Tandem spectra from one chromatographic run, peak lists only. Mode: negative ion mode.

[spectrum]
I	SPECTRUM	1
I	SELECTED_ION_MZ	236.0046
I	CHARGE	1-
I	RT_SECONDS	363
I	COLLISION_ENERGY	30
|Mass|int|
|---|---|
|61.987|100|
|142.998|11|

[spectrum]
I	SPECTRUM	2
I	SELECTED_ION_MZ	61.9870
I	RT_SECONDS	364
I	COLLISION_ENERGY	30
|Mass|int|
|---|---|
|61.987|100|

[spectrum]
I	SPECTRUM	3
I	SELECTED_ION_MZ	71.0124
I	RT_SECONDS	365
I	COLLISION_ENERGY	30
|Mass|int|
|---|---|
|53.002|5|
|71.013|100|

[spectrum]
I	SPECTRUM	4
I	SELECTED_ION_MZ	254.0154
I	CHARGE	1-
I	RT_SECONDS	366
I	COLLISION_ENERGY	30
|Mass|int|
|---|---|
|61.987|100|

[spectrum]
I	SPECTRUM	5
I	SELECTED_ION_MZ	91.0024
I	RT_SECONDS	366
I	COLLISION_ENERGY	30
|Mass|int|
|---|---|
|60.504|82|
|65.239|100|
|75.688|94|
|80.115|88|
|83.589|86|

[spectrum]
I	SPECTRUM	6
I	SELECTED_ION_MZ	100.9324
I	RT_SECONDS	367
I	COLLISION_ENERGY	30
|Mass|int|
|---|---|
|59.013|7|
|73.028|14|
|100.932|100|

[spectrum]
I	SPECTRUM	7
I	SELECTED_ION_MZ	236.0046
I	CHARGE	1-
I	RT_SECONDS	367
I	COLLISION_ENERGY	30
|Mass|int|
|---|---|
|61.987|100|
|120.044|2|
|142.998|11|

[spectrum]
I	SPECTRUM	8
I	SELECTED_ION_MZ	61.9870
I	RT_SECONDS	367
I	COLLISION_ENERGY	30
|Mass|int|
|---|---|
|61.987|100|

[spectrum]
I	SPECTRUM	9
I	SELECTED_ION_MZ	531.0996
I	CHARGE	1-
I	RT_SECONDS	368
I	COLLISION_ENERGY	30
|Mass|int|
|---|---|
|61.987|12|
|71.013|12|
|115.003|4|
|149.023|5|
|164.047|14|
|179.071|2|
|208.038|2|
|223.061|100|
|339.072|3|

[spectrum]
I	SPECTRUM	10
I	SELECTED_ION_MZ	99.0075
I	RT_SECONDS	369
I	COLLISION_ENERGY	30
|Mass|int|
|---|---|
|50.212|3|
|71.013|100|
|99.008|14|

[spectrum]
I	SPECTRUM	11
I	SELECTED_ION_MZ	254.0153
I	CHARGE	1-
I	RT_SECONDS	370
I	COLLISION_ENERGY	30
|Mass|int|
|---|---|
|61.987|100|

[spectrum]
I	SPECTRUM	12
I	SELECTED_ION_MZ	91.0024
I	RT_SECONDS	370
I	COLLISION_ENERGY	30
|Mass|int|
|---|---|
|51.145|100|
|53.511|95|
|60.106|82|
|64.640|95|

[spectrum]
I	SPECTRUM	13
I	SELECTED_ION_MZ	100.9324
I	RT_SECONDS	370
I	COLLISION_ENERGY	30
|Mass|int|
|---|---|
|59.013|5|
|60.083|5|
|73.028|11|
|100.932|100|

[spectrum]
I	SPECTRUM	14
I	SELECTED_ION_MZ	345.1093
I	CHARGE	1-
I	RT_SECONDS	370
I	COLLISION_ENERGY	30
|Mass|int|
|---|---|
|124.076|6|
|132.044|23|
|133.052|26|
|134.060|3|
|165.043|8|
|177.043|8|
|178.051|2|
|214.123|4|
|215.118|4|
|240.103|2|
|257.129|33|
|283.110|8|
|301.120|23|
|345.109|100|

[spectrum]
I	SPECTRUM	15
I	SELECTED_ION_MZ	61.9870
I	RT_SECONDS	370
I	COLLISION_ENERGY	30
|Mass|int|
|---|---|
|61.987|100|

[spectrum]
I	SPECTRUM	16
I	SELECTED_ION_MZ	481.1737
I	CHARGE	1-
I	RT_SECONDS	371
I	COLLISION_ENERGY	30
|Mass|int|
|---|---|
|89.023|5|
|131.034|3|
|149.045|46|
|337.095|3|
|349.132|11|
|481.174|100|

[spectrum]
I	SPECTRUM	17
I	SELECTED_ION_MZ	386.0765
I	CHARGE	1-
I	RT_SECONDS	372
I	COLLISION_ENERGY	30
|Mass|int|
|---|---|
|194.049|100|

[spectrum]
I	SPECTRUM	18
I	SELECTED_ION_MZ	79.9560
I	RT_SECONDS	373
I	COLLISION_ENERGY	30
|Mass|int|
|---|---|
|79.956|100|

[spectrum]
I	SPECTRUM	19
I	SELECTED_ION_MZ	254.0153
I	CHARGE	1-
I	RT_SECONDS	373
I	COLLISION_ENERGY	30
|Mass|int|
|---|---|
|61.987|100|

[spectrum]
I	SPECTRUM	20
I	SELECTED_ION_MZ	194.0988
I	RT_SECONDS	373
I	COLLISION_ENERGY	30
|Mass|int|
|---|---|
|79.956|100|
|106.980|18|

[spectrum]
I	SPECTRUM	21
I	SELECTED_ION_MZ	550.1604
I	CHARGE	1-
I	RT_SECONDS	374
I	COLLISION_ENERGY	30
|Mass|int|
|---|---|
|79.956|2|
|194.049|100|

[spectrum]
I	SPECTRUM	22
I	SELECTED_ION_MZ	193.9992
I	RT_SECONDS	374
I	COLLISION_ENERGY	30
|Mass|int|
|---|---|
|79.956|100|
|80.964|6|
|106.980|15|

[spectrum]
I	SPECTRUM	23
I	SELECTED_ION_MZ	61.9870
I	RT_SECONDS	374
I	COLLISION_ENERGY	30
|Mass|int|
|---|---|
|61.987|100|

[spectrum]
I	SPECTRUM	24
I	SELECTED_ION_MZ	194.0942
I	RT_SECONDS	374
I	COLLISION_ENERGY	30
|Mass|int|
|---|---|
|79.956|100|
|80.964|9|
|106.980|17|
|194.090|10|

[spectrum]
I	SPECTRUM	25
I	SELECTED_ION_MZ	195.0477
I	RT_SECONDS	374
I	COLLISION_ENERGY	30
|Mass|int|
|---|---|
|79.956|8|
|80.955|1|
|106.980|1|
|195.052|100|

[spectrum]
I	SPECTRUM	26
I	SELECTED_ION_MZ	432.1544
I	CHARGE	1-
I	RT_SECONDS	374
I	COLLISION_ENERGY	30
|Mass|int|
|---|---|
|79.956|3|
|194.049|100|

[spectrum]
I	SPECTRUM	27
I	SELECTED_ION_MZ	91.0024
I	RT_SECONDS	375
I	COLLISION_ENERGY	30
|Mass|int|
|---|---|
|55.359|95|
|61.081|69|
|67.052|81|
|78.665|100|
|88.521|84|

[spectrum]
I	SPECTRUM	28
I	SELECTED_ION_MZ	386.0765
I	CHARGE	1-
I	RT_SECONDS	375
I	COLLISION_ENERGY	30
|Mass|int|
|---|---|
|194.049|100|

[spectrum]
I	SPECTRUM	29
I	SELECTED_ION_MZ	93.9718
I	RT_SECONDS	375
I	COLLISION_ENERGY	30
|Mass|int|
|---|---|
|50.934|77|
|74.876|86|
|86.290|94|
|90.502|84|
|90.650|100|

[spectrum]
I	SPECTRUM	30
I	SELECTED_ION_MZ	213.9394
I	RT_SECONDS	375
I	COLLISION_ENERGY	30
|Mass|int|
|---|---|
|66.965|81|
|141.790|71|
|147.299|100|

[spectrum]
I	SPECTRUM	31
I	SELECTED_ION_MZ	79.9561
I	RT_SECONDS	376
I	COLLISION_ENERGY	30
|Mass|int|
|---|---|
|63.948|3|
|74.839|3|
|79.956|100|

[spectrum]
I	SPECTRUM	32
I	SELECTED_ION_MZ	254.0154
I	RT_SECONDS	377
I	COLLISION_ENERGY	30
|Mass|int|
|---|---|
|61.987|100|

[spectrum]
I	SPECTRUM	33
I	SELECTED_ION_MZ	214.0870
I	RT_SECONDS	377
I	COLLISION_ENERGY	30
|Mass|int|
|---|---|
|62.916|48|
|66.965|62|
|78.950|53|
|146.097|64|
|148.113|100|

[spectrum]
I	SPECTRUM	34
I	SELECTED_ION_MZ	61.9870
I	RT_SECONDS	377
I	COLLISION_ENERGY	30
|Mass|int|
|---|---|
|61.987|100|

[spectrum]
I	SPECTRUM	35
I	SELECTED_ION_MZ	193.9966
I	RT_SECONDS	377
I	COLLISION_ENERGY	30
|Mass|int|
|---|---|
|79.956|100|
|80.964|6|
|106.980|18|

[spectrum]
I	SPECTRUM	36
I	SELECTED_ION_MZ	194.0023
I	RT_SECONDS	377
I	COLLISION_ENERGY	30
|Mass|int|
|---|---|
|79.956|100|
|80.964|7|
|106.980|17|

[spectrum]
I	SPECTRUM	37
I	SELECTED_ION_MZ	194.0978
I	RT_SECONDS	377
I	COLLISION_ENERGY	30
|Mass|int|
|---|---|
|79.956|100|
|80.964|6|
|106.980|17|

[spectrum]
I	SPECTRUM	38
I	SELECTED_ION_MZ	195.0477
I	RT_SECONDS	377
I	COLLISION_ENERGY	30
|Mass|int|
|---|---|
|79.956|7|
|80.956|1|
|106.980|1|
|107.984|1|
|195.052|100|

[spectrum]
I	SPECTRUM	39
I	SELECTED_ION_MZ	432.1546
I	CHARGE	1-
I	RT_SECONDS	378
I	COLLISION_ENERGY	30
|Mass|int|
|---|---|
|79.956|3|
|96.959|2|
|194.049|100|

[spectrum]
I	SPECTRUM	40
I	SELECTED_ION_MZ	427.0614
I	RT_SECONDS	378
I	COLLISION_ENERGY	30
|Mass|int|
|---|---|
|194.049|100|
|427.063|2|

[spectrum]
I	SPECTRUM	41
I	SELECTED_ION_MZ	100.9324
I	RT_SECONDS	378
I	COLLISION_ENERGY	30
|Mass|int|
|---|---|
|59.013|3|
|73.028|5|
|100.932|100|

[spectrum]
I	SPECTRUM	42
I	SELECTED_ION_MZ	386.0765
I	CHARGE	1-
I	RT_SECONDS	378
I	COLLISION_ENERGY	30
|Mass|int|
|---|---|
|194.049|100|

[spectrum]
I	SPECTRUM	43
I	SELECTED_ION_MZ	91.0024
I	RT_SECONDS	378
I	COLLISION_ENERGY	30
|Mass|int|
|---|---|
|50.159|100|
|62.672|92|
|77.601|95|

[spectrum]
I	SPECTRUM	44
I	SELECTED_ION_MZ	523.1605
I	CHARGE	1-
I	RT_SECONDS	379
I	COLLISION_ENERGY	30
|Mass|int|
|---|---|
|194.049|100|

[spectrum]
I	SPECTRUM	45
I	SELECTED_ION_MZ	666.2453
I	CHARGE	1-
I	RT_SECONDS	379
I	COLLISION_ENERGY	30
|Mass|int|
|---|---|
|194.049|100|

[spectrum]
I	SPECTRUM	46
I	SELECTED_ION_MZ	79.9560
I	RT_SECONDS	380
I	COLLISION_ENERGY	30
|Mass|int|
|---|---|
|79.956|100|

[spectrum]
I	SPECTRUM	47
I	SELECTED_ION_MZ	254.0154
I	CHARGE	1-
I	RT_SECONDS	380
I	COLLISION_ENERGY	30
|Mass|int|
|---|---|
|61.987|100|

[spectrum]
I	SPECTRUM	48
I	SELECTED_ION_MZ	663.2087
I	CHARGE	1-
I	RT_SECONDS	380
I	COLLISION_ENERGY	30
|Mass|int|
|---|---|
|194.049|100|

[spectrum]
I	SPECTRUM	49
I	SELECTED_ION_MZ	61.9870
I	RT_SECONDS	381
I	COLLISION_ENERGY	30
|Mass|int|
|---|---|
|61.987|100|

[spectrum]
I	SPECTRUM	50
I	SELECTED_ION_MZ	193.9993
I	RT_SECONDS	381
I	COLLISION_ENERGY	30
|Mass|int|
|---|---|
|79.956|100|
|80.964|8|
|106.980|18|

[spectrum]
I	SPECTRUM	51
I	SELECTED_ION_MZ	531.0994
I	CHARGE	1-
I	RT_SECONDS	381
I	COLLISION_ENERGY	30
|Mass|int|
|---|---|
|61.987|100|
|71.013|9|
|115.002|2|
|164.047|12|
|194.049|7|
|195.052|2|
|223.037|2|
|223.061|59|

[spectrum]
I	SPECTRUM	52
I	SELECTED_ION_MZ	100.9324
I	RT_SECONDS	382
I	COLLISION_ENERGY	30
|Mass|int|
|---|---|
|59.012|4|
|67.937|3|
|73.028|7|
|90.974|3|
|100.932|100|

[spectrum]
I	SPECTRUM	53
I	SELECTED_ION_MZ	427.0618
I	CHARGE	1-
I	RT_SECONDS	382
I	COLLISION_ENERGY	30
|Mass|int|
|---|---|
|59.012|6|
|153.091|6|
|194.049|100|

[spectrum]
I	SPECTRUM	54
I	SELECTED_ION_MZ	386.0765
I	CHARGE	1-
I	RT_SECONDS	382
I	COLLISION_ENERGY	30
|Mass|int|
|---|---|
|194.049|100|

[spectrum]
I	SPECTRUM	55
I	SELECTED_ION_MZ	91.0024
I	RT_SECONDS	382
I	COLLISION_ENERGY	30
|Mass|int|
|---|---|
|62.952|82|
|63.416|91|
|70.633|100|
|72.793|88|
|81.382|93|

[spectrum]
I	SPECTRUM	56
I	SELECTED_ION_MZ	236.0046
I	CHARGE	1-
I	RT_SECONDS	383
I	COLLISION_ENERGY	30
|Mass|int|
|---|---|
|61.987|100|
|142.998|10|

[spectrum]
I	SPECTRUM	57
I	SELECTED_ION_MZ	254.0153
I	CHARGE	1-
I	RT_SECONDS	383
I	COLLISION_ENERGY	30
|Mass|int|
|---|---|
|61.987|100|

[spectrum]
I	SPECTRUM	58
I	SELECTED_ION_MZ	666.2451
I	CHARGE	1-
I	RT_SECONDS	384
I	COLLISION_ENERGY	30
|Mass|int|
|---|---|
|194.049|100|

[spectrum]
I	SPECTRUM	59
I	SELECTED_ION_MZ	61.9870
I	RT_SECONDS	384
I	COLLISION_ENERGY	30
|Mass|int|
|---|---|
|61.987|100|

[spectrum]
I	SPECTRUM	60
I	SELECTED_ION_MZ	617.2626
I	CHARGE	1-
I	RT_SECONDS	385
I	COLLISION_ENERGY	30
|Mass|int|
|---|---|
|120.081|77|
|122.060|42|
|265.135|17|
|266.143|20|
|267.150|30|
|287.140|29|
|376.205|16|
|388.203|33|
|420.193|13|
|432.194|28|
|450.204|68|
|451.212|12|
|555.261|23|
|573.272|100|

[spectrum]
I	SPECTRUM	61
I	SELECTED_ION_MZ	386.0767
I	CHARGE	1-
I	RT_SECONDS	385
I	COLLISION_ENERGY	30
|Mass|int|
|---|---|
|194.049|100|

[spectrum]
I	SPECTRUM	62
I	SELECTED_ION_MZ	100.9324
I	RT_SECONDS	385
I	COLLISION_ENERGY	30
|Mass|int|
|---|---|
|59.012|5|
|73.028|13|
|100.932|100|

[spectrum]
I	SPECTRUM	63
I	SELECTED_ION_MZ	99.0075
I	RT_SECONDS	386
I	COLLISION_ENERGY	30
|Mass|int|
|---|---|
|71.013|100|
|94.134|4|
|99.008|10|

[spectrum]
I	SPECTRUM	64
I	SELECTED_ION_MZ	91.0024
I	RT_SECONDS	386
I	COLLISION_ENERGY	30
|Mass|int|
|---|---|
|58.846|81|
|67.120|91|
|68.359|91|
|88.066|100|

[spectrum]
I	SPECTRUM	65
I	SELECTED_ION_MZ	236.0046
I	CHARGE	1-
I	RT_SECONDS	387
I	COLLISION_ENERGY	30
|Mass|int|
|---|---|
|61.987|100|
|142.998|9|

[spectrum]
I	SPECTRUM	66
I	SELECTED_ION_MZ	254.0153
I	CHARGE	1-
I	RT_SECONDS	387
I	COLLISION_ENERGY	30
|Mass|int|
|---|---|
|61.987|100|

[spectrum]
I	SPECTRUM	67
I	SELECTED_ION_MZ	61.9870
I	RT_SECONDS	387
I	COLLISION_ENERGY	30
|Mass|int|
|---|---|
|61.987|100|

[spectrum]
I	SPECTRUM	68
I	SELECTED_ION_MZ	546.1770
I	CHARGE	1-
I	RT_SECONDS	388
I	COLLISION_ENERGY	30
|Mass|int|
|---|---|
|194.049|100|

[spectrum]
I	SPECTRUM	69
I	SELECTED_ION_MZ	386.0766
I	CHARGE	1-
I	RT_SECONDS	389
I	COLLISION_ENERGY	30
|Mass|int|
|---|---|
|194.049|100|

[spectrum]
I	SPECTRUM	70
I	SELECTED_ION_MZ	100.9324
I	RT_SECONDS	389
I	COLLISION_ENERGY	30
|Mass|int|
|---|---|
|57.033|3|
|73.028|7|
|82.008|4|
|100.932|100|

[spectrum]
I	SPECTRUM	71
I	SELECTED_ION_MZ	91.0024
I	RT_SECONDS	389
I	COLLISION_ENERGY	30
|Mass|int|
|---|---|
|61.129|91|
|61.524|100|
|62.071|93|
|62.456|79|
|63.417|80|
|68.158|79|
|72.236|76|
|76.134|79|
|76.611|78|
|78.431|78|
|80.252|76|
|81.197|78|
|82.603|75|
|83.543|76|

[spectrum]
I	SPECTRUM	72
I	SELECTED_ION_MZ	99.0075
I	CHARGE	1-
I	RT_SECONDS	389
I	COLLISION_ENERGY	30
|Mass|int|
|---|---|
|71.013|100|
|78.964|7|
|99.008|8|

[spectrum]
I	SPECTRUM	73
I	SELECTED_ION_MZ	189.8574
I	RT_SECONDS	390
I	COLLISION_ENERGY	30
|Mass|int|
|---|---|
|61.987|15|
|143.864|100|
|161.875|48|
|189.857|14|

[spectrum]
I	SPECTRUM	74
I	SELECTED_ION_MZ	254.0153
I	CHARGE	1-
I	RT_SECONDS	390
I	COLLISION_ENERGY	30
|Mass|int|
|---|---|
|61.987|100|

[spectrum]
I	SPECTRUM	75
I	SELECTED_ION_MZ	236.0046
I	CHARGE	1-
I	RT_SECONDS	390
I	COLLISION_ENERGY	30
|Mass|int|
|---|---|
|61.987|100|
|142.997|9|

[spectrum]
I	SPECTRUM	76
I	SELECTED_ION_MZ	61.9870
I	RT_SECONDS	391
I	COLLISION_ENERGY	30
|Mass|int|
|---|---|
|61.987|100|

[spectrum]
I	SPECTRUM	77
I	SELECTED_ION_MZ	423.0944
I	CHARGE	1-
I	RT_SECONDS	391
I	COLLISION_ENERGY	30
|Mass|int|
|---|---|
|97.003|3|
|140.009|6|
|142.025|12|
|185.031|11|
|194.049|100|
|214.167|3|
|228.037|10|

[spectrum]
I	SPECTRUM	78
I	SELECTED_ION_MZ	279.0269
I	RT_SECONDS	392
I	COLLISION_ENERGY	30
|Mass|int|
|---|---|
|61.987|15|
|194.049|100|
|279.027|13|

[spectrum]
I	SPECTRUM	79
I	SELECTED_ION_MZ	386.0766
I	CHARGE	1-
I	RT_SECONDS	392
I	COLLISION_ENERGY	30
|Mass|int|
|---|---|
|194.049|100|

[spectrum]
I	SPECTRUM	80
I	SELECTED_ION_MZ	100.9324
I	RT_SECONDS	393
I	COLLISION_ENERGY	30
|Mass|int|
|---|---|
|57.033|4|
|73.028|15|
|100.933|100|

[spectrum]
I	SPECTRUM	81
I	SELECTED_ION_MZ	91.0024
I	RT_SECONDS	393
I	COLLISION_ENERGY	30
|Mass|int|
|---|---|
|52.707|89|
|62.265|100|
|64.117|92|
|66.307|85|
|70.585|90|

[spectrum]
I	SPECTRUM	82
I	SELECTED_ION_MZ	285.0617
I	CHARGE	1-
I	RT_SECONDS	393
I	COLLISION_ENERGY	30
|Mass|int|
|---|---|
|109.028|22|
|152.011|9|
|153.018|98|
|285.062|100|

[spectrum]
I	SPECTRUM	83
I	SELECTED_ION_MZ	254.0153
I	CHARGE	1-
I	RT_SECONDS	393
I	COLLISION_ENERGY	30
|Mass|int|
|---|---|
|61.987|100|
|217.849|5|

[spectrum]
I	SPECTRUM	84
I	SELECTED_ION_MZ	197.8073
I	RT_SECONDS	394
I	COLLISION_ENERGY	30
|Mass|int|
|---|---|
|160.841|33|
|162.838|84|
|197.807|100|

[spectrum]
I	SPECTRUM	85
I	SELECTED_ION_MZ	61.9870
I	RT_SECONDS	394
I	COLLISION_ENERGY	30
|Mass|int|
|---|---|
|61.987|100|

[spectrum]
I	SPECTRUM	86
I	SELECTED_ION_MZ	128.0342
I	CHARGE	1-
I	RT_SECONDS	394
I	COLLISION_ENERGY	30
|Mass|int|
|---|---|
|82.028|2|
|128.034|100|

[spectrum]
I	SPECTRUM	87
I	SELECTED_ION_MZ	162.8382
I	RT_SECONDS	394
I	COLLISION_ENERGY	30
|Mass|int|
|---|---|
|119.049|1|
|162.838|100|

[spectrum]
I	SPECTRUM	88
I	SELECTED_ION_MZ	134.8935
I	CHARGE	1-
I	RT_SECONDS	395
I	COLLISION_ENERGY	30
|Mass|int|
|---|---|
|99.925|2|
|134.894|100|

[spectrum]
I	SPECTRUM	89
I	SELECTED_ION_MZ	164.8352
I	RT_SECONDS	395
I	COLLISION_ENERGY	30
|Mass|int|
|---|---|
|75.007|1|
|105.018|1|
|121.998|1|
|150.029|1|
|164.836|100|

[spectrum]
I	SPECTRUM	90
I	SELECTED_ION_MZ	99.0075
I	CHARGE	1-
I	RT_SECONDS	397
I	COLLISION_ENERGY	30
|Mass|int|
|---|---|
|53.002|5|
|71.013|100|
|99.007|7|

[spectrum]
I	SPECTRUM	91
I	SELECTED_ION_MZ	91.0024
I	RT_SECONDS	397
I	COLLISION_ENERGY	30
|Mass|int|
|---|---|
|63.757|73|
|72.911|89|
|86.443|100|

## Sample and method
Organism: Arabidopsis thaliana
Instrument: Thermo Q Exactive HF hybrid Orbitrap
Sample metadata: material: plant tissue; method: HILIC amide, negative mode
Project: Arabidopsis Nit1 knockout metabolomics
